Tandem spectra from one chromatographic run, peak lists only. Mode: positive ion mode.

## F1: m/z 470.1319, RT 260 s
112.087:100 342.025:40 359.052:9 470.131:30

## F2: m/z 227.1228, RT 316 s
86.061:8 86.097:18 90.977:100 117.980:7 158.964:9 161.969:7 162.974:4 185.128:6 209.154:50 227.121:55

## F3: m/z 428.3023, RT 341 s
91.055:33 108.081:28 143.118:100 250.191:25 276.171:56 383.244:22

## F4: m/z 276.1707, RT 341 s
83.086:9 87.045:9 90.977:7 91.055:68 98.097:6 108.081:15 126.091:10 143.118:100 144.080:6 152.948:7 170.958:6 211.927:19 276.171:7

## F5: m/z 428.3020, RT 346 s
91.055:33 108.081:26 143.118:100 250.191:26 276.170:59 383.244:24

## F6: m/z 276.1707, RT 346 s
83.086:5 87.045:14 90.977:8 91.055:49 108.081:12 126.092:9 143.118:100 144.081:4 152.947:6 170.958:12 211.927:17 226.893:6 229.937:5 234.943:5 276.170:8

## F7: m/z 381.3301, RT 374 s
113.016:2 129.048:13 131.027:4 145.043:14 169.080:1 202.005:1 202.803:1 239.817:1 242.155:1 273.281:1 305.074:2 305.124:5 305.157:2 347.288:2 363.319:8 365.297:5 381.329:100

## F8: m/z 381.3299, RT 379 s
113.017:1 129.048:11 131.027:2 145.043:14 147.022:1 221.237:1 305.172:1 347.288:2 363.319:7 365.300:3 381.329:100

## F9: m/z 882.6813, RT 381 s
85.102:61 127.149:12 149.023:100 167.035:10 225.178:5 241.132:5 275.164:15 293.175:12 419.317:14 540.753:5 601.040:5 609.871:6 613.259:5 712.188:6 860.715:5

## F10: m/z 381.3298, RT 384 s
113.017:1 129.048:13 131.027:2 145.043:15 147.022:1 305.207:1 347.287:2 363.319:6 365.297:3 381.330:100

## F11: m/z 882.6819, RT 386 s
85.102:57 127.148:19 149.023:100 167.034:9 275.164:10 293.175:13 419.316:23

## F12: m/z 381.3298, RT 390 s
113.017:1 129.048:13 131.027:2 145.043:15 147.022:1 347.287:2 363.319:7 365.298:4 381.330:100

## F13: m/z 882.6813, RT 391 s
85.102:57 127.148:19 149.023:100 167.034:7 275.165:10 293.174:11 419.316:18

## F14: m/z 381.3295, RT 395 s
113.017:1 129.048:11 131.027:2 145.043:16 147.022:1 347.288:3 363.319:6 365.296:3 381.329:100

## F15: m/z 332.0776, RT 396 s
119.086:4 137.097:4 149.060:10 167.994:100 227.084:5 276.015:49 332.077:77

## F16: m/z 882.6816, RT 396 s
85.102:57 127.148:18 149.023:100 167.034:8 275.164:13 293.175:12 419.315:19

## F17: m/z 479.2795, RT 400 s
81.070:21 91.055:14 93.070:19 95.086:25 105.070:29 107.086:63 109.101:35 119.086:28 121.101:18 123.117:23 131.086:26 133.101:22 135.081:17 135.117:38 143.085:14 145.101:25 147.117:36 149.132:31 151.112:14 157.101:30 159.117:57 161.096:100 161.133:25 171.117:31 173.132:49 177.127:15 187.112:22 187.148:14 197.133:16 199.148:27 213.164:20 253.123:13 271.133:17 443.259:26 461.268:38 479.279:93

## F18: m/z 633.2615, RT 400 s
105.070:7 294.990:8 335.146:5 357.078:4 423.161:7 515.189:8 519.270:5 533.199:66 551.210:35 592.234:11 610.246:100 633.262:18

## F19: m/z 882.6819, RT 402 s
85.102:46 89.060:5 105.070:7 127.148:14 149.023:100 167.034:9 275.163:11 293.174:8 419.315:17

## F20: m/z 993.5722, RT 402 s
79.055:10 81.070:9 93.070:11 105.070:12 107.086:37 109.101:19 119.086:9 121.101:10 123.117:14 131.085:9 133.101:13 135.117:20 145.101:12 147.117:30 149.132:43 157.101:14 159.117:21 161.096:29 161.132:10 171.117:13 173.132:36 177.128:9 191.143:14 199.148:15 213.163:10 239.143:9 253.121:9 271.132:27 289.143:18 415.264:16 433.275:17 443.257:28 451.284:15 461.268:59 479.279:100 497.290:69

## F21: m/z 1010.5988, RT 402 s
79.055:5 81.070:5 95.086:5 105.070:5 107.086:21 109.102:11 119.086:5 121.101:5 123.117:5 133.101:5 135.116:10 145.101:5 147.117:13 149.132:27 157.101:6 159.116:13 161.096:13 161.132:7 163.112:5 171.117:7 173.133:19 177.127:4 191.143:9 197.133:5 199.148:7 253.123:4 271.132:16 289.143:12 415.262:8 425.247:5 433.274:13 443.259:19 451.284:8 461.269:42 479.279:96 497.289:100

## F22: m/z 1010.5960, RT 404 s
79.055:7 91.055:4 95.042:5 107.086:18 109.102:11 121.101:6 123.117:6 135.117:9 143.084:5 147.117:16 149.132:34 151.111:5 157.102:4 159.116:6 161.096:14 171.117:7 173.133:19 187.148:6 191.143:9 197.133:7 199.147:6 213.165:6 239.143:7 247.099:5 255.137:6 271.131:10 289.143:13 369.895:5 372.684:5 425.247:6 433.274:10 443.257:13 451.288:6 461.268:46 479.278:71 497.290:100

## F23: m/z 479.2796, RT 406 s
81.070:16 93.070:13 94.065:30 95.086:21 105.070:17 107.086:40 109.101:29 119.086:20 121.101:28 122.060:65 123.117:18 131.086:21 133.101:22 135.117:40 147.116:29 149.023:23 149.133:21 157.101:28 159.116:36 161.096:61 161.132:30 163.148:15 171.117:22 173.132:44 185.133:12 187.112:13 199.148:14 213.164:17 219.077:52 237.087:44 241.194:29 243.210:15 271.132:14 443.259:20 461.276:63 479.285:100

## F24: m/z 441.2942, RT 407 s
80.055:7 87.045:4 89.060:45 91.919:2 102.068:6 124.081:2 133.086:28 155.099:3 177.112:11 199.125:4 216.113:2 221.137:3 315.156:7 441.297:100

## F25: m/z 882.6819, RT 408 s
85.102:35 127.148:14 149.023:100 167.034:6 275.163:8 293.175:9 419.316:16

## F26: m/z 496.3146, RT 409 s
81.071:6 85.065:5 94.066:16 109.101:6 119.086:4 121.101:9 122.060:52 123.117:7 133.101:4 141.127:22 159.117:5 161.132:8 163.148:4 191.081:7 219.076:41 221.092:5 237.087:45 241.195:24 243.211:9 443.269:6 461.280:39 479.290:100

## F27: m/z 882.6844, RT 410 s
85.102:42 127.149:16 149.023:100 167.034:8 275.164:11 293.175:13 419.316:14 733.400:4

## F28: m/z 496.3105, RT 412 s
81.070:10 85.102:18 94.066:14 109.102:7 121.101:8 122.060:45 123.117:24 140.071:4 141.127:26 149.023:18 159.137:4 161.132:8 163.148:5 191.081:7 219.076:39 221.093:6 237.087:40 241.195:23 243.211:7 443.268:5 461.279:35 479.290:100

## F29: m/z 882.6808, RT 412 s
85.102:57 127.148:19 149.023:100 167.034:7 206.116:4 249.726:4 249.874:5 275.163:11 293.174:14 419.314:12 502.459:4 541.620:5 563.879:4 677.667:5 699.067:4

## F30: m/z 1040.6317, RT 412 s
87.045:11 89.060:58 105.070:100 131.086:11 133.086:31 177.112:7 225.127:13 251.143:25 253.159:7 329.191:21 477.279:4

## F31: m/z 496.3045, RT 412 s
81.070:16 85.066:6 85.102:36 94.066:13 95.086:5 109.101:7 119.086:5 121.101:10 122.060:42 123.117:67 127.149:9 141.127:35 149.023:54 159.138:4 161.133:7 167.034:5 191.081:6 219.076:32 221.092:5 237.087:37 241.195:17 243.210:6 293.175:5 443.268:5 455.314:5 461.280:33 479.290:100

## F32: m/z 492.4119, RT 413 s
80.055:12 85.102:29 87.045:10 89.060:100 95.086:7 98.927:5 102.068:13 128.990:5 133.086:62 145.878:5 149.023:38 167.034:10 177.112:21 199.125:7 221.137:10 221.155:10 222.158:7 281.142:5 367.257:5 423.766:6

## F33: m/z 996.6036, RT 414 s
87.045:12 89.060:56 91.926:4 105.070:100 131.071:6 131.086:11 133.086:34 177.112:8 225.126:15 251.144:17 253.158:5 329.191:17 373.218:4

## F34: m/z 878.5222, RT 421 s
85.077:100 90.056:26 97.102:7 101.071:8 107.086:7 109.102:6 115.087:11 117.066:31 121.101:21 123.080:8 129.066:32 139.123:83 145.061:97 147.076:78 163.148:7 166.061:12 179.118:11 180.101:10 202.082:7 207.113:6 208.097:22 218.114:11 235.206:6 255.108:10 256.093:11 257.125:6 273.118:9 275.137:9 291.130:27 315.234:10 403.193:95 426.299:9 444.312:21 528.380:21 556.375:28 846.500:16

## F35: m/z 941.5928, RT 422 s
85.077:85 90.056:21 97.102:7 101.072:6 109.102:5 115.087:12 117.066:23 121.102:15 127.051:7 129.066:27 139.123:69 145.061:75 147.076:71 166.061:8 179.118:9 202.120:5 207.114:6 208.097:15 218.114:14 235.206:6 243.063:5 255.109:12 256.094:10 273.120:9 291.130:23 305.248:9 315.232:10 385.183:5 403.193:100 416.315:5 426.302:6 444.309:19 528.383:12 556.374:29 828.479:9 846.498:63

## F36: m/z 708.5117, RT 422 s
265.045:8 327.079:9 383.141:23 439.203:50 495.266:100 551.329:51 607.391:54 663.454:49

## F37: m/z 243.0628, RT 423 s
86.811:5 96.767:6 145.346:6 160.912:13 168.671:6 243.063:100

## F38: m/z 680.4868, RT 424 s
89.060:12 133.086:6 243.063:5 305.072:4 305.101:4 305.130:5 327.077:11 383.140:26 439.203:53 495.266:100 551.328:51 607.390:49 663.453:31

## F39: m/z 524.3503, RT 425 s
95.086:5 109.101:11 122.060:6 135.892:5 139.087:26 140.070:8 141.070:4 164.070:8 169.102:5 181.097:13 183.076:13 193.098:15 194.082:6 211.148:8 253.195:19 263.179:12 277.195:5 279.174:12 281.189:26 305.190:9 323.201:5 415.277:5 425.800:5 443.268:17 452.305:5 461.281:28 479.290:100 479.425:15

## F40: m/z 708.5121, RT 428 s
327.077:10 383.140:28 439.203:51 495.266:100 551.328:51 607.391:57 663.453:48

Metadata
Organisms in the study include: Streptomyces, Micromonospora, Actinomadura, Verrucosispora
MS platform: Q Exactive
Preparation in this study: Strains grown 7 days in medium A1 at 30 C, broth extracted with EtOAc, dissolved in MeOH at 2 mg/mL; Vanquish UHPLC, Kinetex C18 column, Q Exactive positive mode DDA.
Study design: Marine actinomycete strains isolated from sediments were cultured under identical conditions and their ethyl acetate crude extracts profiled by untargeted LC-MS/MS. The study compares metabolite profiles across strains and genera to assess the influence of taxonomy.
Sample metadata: method: Q Exactive, C18, positive mode; extract: ethyl acetate; medium: medium A1; time: 7 days; strain: PTE-033; material: bacterial culture crude extract
Study: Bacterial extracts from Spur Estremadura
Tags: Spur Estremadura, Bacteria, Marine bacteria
